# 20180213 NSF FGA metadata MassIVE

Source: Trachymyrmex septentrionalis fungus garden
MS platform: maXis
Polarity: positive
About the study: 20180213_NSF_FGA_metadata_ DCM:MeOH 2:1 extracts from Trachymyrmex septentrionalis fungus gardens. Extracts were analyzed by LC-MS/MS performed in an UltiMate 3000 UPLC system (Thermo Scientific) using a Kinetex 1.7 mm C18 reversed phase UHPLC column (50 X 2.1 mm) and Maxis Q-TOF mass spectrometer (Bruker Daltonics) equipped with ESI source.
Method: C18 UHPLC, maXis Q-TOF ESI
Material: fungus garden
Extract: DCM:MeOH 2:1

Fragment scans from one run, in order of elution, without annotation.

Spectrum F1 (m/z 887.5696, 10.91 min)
(887.5631) 100, (885.5358) 18, (856.5477) 14, (828.5604) 15, (828.5255) 11, (777.4293) 11, (752.6204) 15, (721.6230) 12, (683.3511) 12, (652.0031) 11, (633.0564) 12, (611.3045) 17, (611.1318) 13, (593.2786) 27, (349.1576) 11, (268.0676) 11, (227.0181) 10, (197.1238) 22

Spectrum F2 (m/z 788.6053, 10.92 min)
(788.6000) 23, (786.0045) 8, (785.5063) 15, (757.5175) 7, (722.6132) 8, (722.5273) 7, (721.6138) 25, (720.6099) 100, (720.5446) 8, (717.5777) 9, (698.9509) 7, (673.5525) 8, (656.2224) 7, (573.5310) 9, (418.2605) 18, (413.2156) 7, (325.2144) 8, (155.0678) 6

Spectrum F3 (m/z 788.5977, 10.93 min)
(787.0096) 6, (786.5262) 6, (785.5327) 6, (742.5577) 8, (722.6317) 11, (721.6129) 42, (721.3453) 7, (720.6129) 100, (650.5540) 6, (622.0314) 6, (566.3944) 6, (418.2512) 16, (393.1803) 7, (373.3160) 6, (360.2563) 8, (349.2929) 9, (143.0718) 8, (124.0376) 9

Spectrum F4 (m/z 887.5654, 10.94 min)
(887.5681) 100, (885.6852) 7, (885.5396) 6, (884.7102) 5, (883.4084) 5, (828.5585) 5, (827.5455) 5, (721.5928) 5, (720.6005) 7, (639.9395) 5, (593.2807) 12, (592.2806) 5, (575.2662) 15, (558.0626) 5, (552.1566) 5, (515.2479) 6, (489.0276) 6, (459.2254) 6

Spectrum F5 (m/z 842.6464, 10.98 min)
(842.6426) 100, (840.7974) 6, (840.6378) 25, (840.5163) 6, (816.5505) 8, (801.0423) 9, (764.4596) 6, (731.5131) 11, (729.5261) 7, (687.0280) 7, (681.7140) 8, (637.9485) 9, (477.3355) 7, (443.2202) 6, (377.1749) 7, (371.1541) 7, (364.1524) 6, (281.0607) 6

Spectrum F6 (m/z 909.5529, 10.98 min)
(909.5480) 100, (907.6667) 16, (843.0355) 13, (744.4450) 13, (647.0056) 14, (633.0537) 14, (627.2322) 13, (540.2482) 18, (430.0557) 16, (429.0829) 16, (333.1446) 14, (299.0714) 14, (286.9981) 13, (281.0551) 13, (226.9611) 13, (225.1918) 16, (225.0459) 13, (189.0175) 17

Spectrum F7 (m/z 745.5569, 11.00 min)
(745.5546) 100, (743.5824) 10, (743.5155) 5, (703.5428) 5, (700.9451) 6, (677.5896) 9, (676.5961) 10, (635.4321) 6, (634.4366) 15, (633.4303) 30, (576.3807) 4, (537.0573) 5, (521.3054) 8, (196.0049) 4, (195.0015) 22, (175.0058) 4, (160.9889) 4, (115.9567) 5

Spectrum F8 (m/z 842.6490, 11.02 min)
(842.6534) 100, (840.8954) 5, (840.6622) 14, (771.5712) 5, (765.5414) 5, (732.5229) 4, (731.5753) 4, (730.5146) 9, (669.5194) 4, (661.4437) 4, (621.3731) 4, (610.0215) 7, (585.5080) 4, (582.9993) 4, (563.4628) 5, (306.9873) 4, (281.1341) 4, (148.9733) 4

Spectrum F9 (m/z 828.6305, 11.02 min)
(828.6270) 100, (826.5706) 12, (805.9871) 14, (761.5123) 15, (641.9926) 11, (612.4667) 11, (576.4217) 16, (575.4279) 14, (427.2397) 12, (391.2781) 65, (333.1298) 13, (279.1536) 12, (223.1709) 17, (207.1364) 11, (200.0655) 14, (183.0975) 14, (140.0675) 15, (117.9671) 13

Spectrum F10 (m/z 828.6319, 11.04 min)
(828.6352) 100, (825.5723) 11, (759.0200) 13, (676.5872) 14, (664.9407) 10, (576.4163) 10, (512.7370) 13, (480.3217) 10, (479.2239) 12, (441.4205) 13, (392.2867) 18, (391.3258) 13, (391.2856) 66, (365.0047) 11, (323.1692) 11, (232.0700) 16, (222.1579) 20, (168.9754) 13

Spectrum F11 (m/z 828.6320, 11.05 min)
(828.6253) 100, (690.8954) 14, (682.9944) 12, (575.4117) 21, (492.2667) 16, (392.2763) 12, (391.2829) 95, (349.2285) 14, (325.9264) 15, (289.2214) 19, (279.1680) 16, (263.2438) 12, (262.2477) 41, (224.1622) 13, (207.1379) 26, (205.0544) 13, (194.1315) 16, (164.0670) 15

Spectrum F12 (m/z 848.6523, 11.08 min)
(848.6584) 100, (846.6493) 68, (846.5294) 10, (785.5864) 9, (783.5639) 12, (727.5322) 12, (713.5468) 10, (709.5927) 10, (705.4763) 10, (483.0267) 9, (440.2288) 11, (415.2444) 11, (375.0009) 10, (351.2271) 14, (288.1939) 12, (238.9646) 11, (236.0987) 11, (190.9620) 10

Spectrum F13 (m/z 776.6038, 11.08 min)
(774.8147) 10, (774.0528) 21, (773.5587) 21, (761.1147) 9, (710.6282) 12, (709.6234) 15, (708.6111) 100, (706.5610) 10, (704.6069) 13, (663.4994) 10, (497.2950) 9, (429.0775) 9, (420.2737) 9, (323.2772) 10, (269.0091) 12, (201.9804) 10, (184.0753) 13, (107.0849) 11

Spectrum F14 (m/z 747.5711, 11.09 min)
(747.5699) 100, (745.5525) 49, (636.4412) 11, (635.4459) 40, (634.4865) 4, (634.4395) 16, (633.4334) 19, (626.5074) 4, (595.4478) 5, (552.4952) 5, (551.4835) 4, (523.3305) 8, (522.3246) 6, (521.2987) 4, (429.3376) 4, (358.2441) 4, (195.0060) 10, (172.9300) 5

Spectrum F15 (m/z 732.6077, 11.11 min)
(732.6011) 100, (730.7255) 14, (730.5974) 11, (664.5965) 11, (642.5589) 10, (631.4810) 10, (592.5035) 12, (548.9648) 11, (529.0232) 10, (463.2237) 10, (441.2625) 10, (437.0204) 10, (373.7153) 11, (337.2263) 11, (261.0838) 15, (248.0088) 12, (160.9795) 13, (151.1497) 12

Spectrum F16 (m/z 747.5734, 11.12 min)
(747.5772) 100, (745.5453) 6, (745.0483) 2, (744.6250) 2, (698.5935) 2, (637.4611) 2, (636.4515) 10, (635.5205) 2, (635.4561) 19, (615.0097) 2, (524.3176) 2, (523.3239) 6, (522.2981) 1, (521.3062) 4, (362.9615) 2, (300.1793) 2, (200.1979) 2, (195.0009) 5

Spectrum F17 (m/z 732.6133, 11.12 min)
(732.6070) 100, (730.6339) 4, (730.5938) 8, (729.5391) 12, (723.2303) 6, (706.8183) 7, (701.6419) 5, (699.5916) 8, (688.9844) 10, (673.0281) 7, (334.2370) 6, (319.1454) 8, (295.2128) 6, (294.1497) 6, (195.0003) 6, (185.0017) 6, (147.1175) 8, (140.0701) 6

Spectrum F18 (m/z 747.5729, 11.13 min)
(747.5734) 100, (745.5616) 24, (676.5999) 3, (646.9412) 2, (636.4563) 10, (635.4427) 23, (634.4575) 3, (634.4217) 2, (633.4202) 4, (524.3287) 4, (523.3243) 2, (521.2857) 3, (459.2383) 3, (375.2006) 2, (292.2621) 2, (195.0016) 15, (176.9772) 3, (107.9674) 5

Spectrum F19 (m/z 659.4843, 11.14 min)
(657.5024) 11, (657.2652) 9, (656.4611) 12, (593.4882) 9, (592.4887) 66, (591.5644) 10, (591.4935) 100, (571.0019) 8, (536.9329) 9, (525.4203) 8, (423.3986) 8, (391.1977) 16, (339.3141) 10, (337.1056) 14, (292.2146) 10, (249.1016) 11, (156.9850) 18, (115.9613) 9

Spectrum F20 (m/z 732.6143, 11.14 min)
(732.6108) 100, (730.6546) 9, (730.5915) 9, (730.5325) 13, (532.9686) 6, (468.3920) 7, (461.0439) 9, (380.9851) 11, (352.2467) 8, (340.2879) 8, (292.1607) 9, (239.9408) 8, (194.9987) 12, (194.9744) 8, (173.0738) 9, (171.0813) 7, (116.0721) 8, (95.0821) 8

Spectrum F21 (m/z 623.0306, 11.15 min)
(623.0273) 63, (621.4194) 18, (620.3535) 10, (560.0191) 9, (558.0104) 21, (540.9214) 11, (540.0055) 100, (477.9858) 34, (475.9844) 21, (406.3165) 9, (394.0056) 10, (393.9222) 10, (329.9722) 18, (291.9449) 10, (289.9366) 12, (145.0173) 9, (125.9930) 14, (122.9830) 9

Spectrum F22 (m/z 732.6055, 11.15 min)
(732.6097) 100, (730.8709) 8, (728.4838) 16, (700.5782) 6, (696.6484) 7, (632.5203) 8, (539.4805) 7, (456.9990) 9, (442.2408) 11, (427.0854) 5, (423.3570) 8, (407.3304) 6, (372.9716) 7, (341.1794) 9, (334.2939) 7, (295.2318) 8, (260.9519) 8, (115.9604) 8

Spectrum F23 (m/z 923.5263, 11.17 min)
(923.5360) 49, (690.6730) 9, (648.8782) 10, (647.3206) 9, (647.2519) 9, (646.2438) 55, (645.2285) 100, (628.2311) 8, (627.2238) 11, (606.2056) 8, (601.2402) 17, (595.1999) 9, (595.1600) 9, (569.2018) 26, (552.1972) 13, (551.2025) 12, (226.9559) 11, (106.9642) 8

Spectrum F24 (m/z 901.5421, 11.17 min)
(815.0551) 16, (735.6543) 14, (705.8068) 16, (624.2556) 17, (623.2457) 56, (622.2354) 29, (608.2626) 22, (607.2505) 23, (606.2450) 48, (605.2400) 100, (591.2305) 15, (573.2124) 25, (546.2325) 22, (545.2109) 46, (531.4905) 15, (382.1642) 19, (300.0247) 19, (132.9909) 16

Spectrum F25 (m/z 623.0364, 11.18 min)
(623.0438) 100, (558.0220) 31, (540.0101) 70, (519.2750) 9, (479.0208) 10, (477.9926) 38, (475.9962) 10, (455.9874) 13, (413.9811) 11, (405.2393) 9, (393.9723) 19, (354.9405) 12, (351.9599) 14, (332.9508) 10, (329.9679) 12, (289.9427) 15, (267.9443) 10, (126.0032) 12

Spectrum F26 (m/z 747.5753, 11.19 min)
(747.5793) 100, (745.5565) 24, (745.5043) 7, (745.4571) 3, (744.6388) 4, (703.5548) 2, (659.2704) 2, (636.4584) 8, (635.4445) 21, (634.4354) 6, (633.4271) 8, (551.5035) 2, (523.3292) 6, (521.3043) 3, (498.3429) 2, (409.1734) 3, (195.0038) 11, (194.9788) 2

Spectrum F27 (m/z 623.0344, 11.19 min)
(623.0355) 88, (558.0250) 32, (541.0057) 12, (540.0038) 100, (477.9890) 27, (476.9965) 13, (475.9941) 31, (455.9771) 20, (434.1744) 11, (415.9641) 14, (413.9701) 14, (394.9860) 17, (393.9712) 19, (311.9481) 14, (285.9497) 12, (270.9861) 12, (250.9248) 15, (116.0717) 13

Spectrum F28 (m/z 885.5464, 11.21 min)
(885.5526) 100, (883.7290) 6, (881.7094) 6, (824.5192) 9, (801.4086) 8, (796.5620) 8, (746.6081) 6, (609.3037) 9, (579.2475) 6, (577.2720) 6, (575.2687) 25, (516.2374) 6, (515.2513) 8, (488.2550) 9, (487.2457) 7, (463.7246) 7, (226.9507) 6, (216.1031) 6

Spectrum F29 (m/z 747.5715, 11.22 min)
(747.5745) 100, (745.5601) 43, (744.5500) 5, (744.4380) 3, (636.4632) 3, (635.4510) 16, (634.4211) 3, (633.4322) 25, (551.4955) 5, (523.3311) 6, (521.2996) 3, (516.2679) 3, (506.3174) 4, (353.1556) 3, (319.0189) 3, (195.0034) 18, (123.0833) 4, (115.9640) 3

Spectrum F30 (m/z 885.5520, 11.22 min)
(885.5555) 100, (828.5638) 5, (826.5361) 11, (825.5335) 12, (823.3629) 7, (749.2562) 12, (747.5834) 8, (647.5340) 6, (594.2981) 6, (593.2322) 7, (478.3371) 10, (473.2281) 10, (465.3734) 7, (408.9734) 7, (365.2323) 8, (355.1439) 9, (149.9609) 5, (124.9387) 9
